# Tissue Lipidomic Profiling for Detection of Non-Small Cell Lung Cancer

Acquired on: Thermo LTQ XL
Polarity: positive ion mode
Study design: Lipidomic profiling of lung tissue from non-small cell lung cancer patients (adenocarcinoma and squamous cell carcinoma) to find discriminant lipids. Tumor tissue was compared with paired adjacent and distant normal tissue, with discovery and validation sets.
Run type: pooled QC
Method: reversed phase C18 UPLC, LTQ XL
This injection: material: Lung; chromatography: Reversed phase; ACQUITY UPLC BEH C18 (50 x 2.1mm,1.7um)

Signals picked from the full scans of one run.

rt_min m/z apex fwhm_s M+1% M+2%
7.43 842.5856 9.6e3 36 - -
7.51 731.6042 1.3e4 24 - -
7.85 283.8442 7.3e3 53 - -
7.93 412.3771 1.0e4 64 - -
8.27 330.3355 7.1e3 40 - -
8.63 189.3157 1.4e4 44 - -
8.72 189.3800 1.3e4 32 - -
8.72 399.7680 1.2e4 26 - -
8.72 189.3857 9.6e3 132 - -
8.80 283.7525 1.4e4 80 - -
8.88 189.3765 1.0e4 93 - -
9.17 1111.7225 1.1e4 71 - -
9.17 330.3358 9.5e3 51 - -
9.28 802.5560 1.4e4 32 - -
9.28 198.2322 1.2e4 34 - -
9.73 866.5881 1.3e4 121 - -
9.73 860.5150 5.9e3 90 - -
9.84 618.5353 1.3e4 69 - -
9.84 758.5429 1.2e4 34 - -
9.94 250.9554 9.9e3 98 - -
9.94 706.5374 9.8e3 28 - -
9.94 189.3231 5.9e3 66 - -
10.05 232.0489 7.9e3 81 - -
10.18 799.5431 1.1e4 41 - -
10.30 238.0942 7.3e3 41 - -
10.30 299.3053 5.4e3 53 - -
10.42 384.3558 1.2e4 81 - -
10.42 768.6889 8.0e3 48 - -
10.54 336.3250 1.2e4 105 - -
10.54 197.6420 1.1e4 56 - -
10.69 174.1275 7.2e3 78 - -
10.69 213.0181 5.0e3 53 - -
10.80 801.6419 1.4e4 41 - -
10.80 189.3286 5.9e3 78 - -
10.94 878.5496 1.4e4 80 - -
10.94 829.5060 1.2e4 98 - -
10.94 488.3929 9.3e3 130 - -
10.94 187.1259 7.4e3 63 - -
10.94 130.1584 7.3e3 71 - -
10.94 236.1128 4.7e3 49 - -
11.09 330.3359 1.2e4 69 - -
11.09 443.3949 6.0e3 69 - -
11.23 305.3027 7.6e3 111 - -
11.34 283.7528 4.9e3 115 - -
11.43 198.2326 1.1e4 39 - -
11.43 805.5748 1.0e4 90 - -
11.43 198.0713 1.0e4 57 - -
11.43 189.3680 9.3e3 39 - -
11.43 189.3479 8.8e3 57 - -
11.43 792.5991 7.4e3 41 - -
11.43 189.3412 7.4e3 83 - -
11.53 283.7408 7.2e3 56 - -
11.53 189.3608 6.6e3 92 - -
11.62 807.6321 9.8e3 47 - -
11.74 736.5741 5.1e3 94 - -
12.04 431.4102 1.0e4 131 - -
12.04 273.2533 8.0e3 131 - -
12.04 171.9914 8.0e3 265 - -
12.04 298.2737 5.0e3 270 - -
12.04 213.0177 4.2e3 105 - -
12.19 437.3439 6.7e3 123 - -
12.19 232.0491 6.4e3 123 - -
12.19 467.2997 6.3e3 69 - -
12.19 286.9264 4.9e3 105 - -
12.19 231.9706 4.3e3 105 - -
12.19 142.0258 3.8e3 105 - -
12.19 573.8989 3.1e3 78 - -
12.33 434.3227 6.4e3 69 - -
12.33 742.5735 6.3e3 70 - -
12.33 384.3720 5.6e3 61 - -
12.33 732.5535 3.6e3 123 - -
12.45 200.0378 1.2e4 34 - -
12.45 787.6021 1.1e4 88 - -
12.45 413.2647 6.1e3 123 - -
12.45 424.2996 5.5e3 131 - -
12.45 193.9733 4.9e3 78 - -
12.45 213.0043 4.9e3 123 - -
12.60 901.6851 1.4e4 27 - -
12.60 782.6476 9.9e3 43 - -
12.60 175.1631 4.8e3 87 - -
12.60 444.3973 4.0e3 96 - -
12.60 601.5023 3.9e3 105 - -
12.60 268.0941 3.7e3 123 - -
12.75 756.5896 9.7e3 43 - -
12.75 172.1328 5.6e3 131 - -
12.75 523.5989 3.4e3 36 - -
12.75 383.3984 3.2e3 70 - -
12.75 380.3360 3.0e3 69 - -
12.90 429.3910 4.8e3 114 - -
12.90 324.2162 3.5e3 63 - -
13.05 828.6447 6.8e3 80 - -
13.05 172.0635 6.4e3 131 - -
13.05 100.1114 5.0e3 123 - -
13.05 384.3670 4.7e3 80 - -
13.05 331.3390 4.2e3 71 - -
13.05 429.2395 3.4e3 71 - -
13.05 526.8948 2.9e3 71 - -
13.19 125.1066 9.0e3 114 - -
13.19 401.3723 2.8e3 71 - -
13.34 151.0348 1.4e4 131 - -
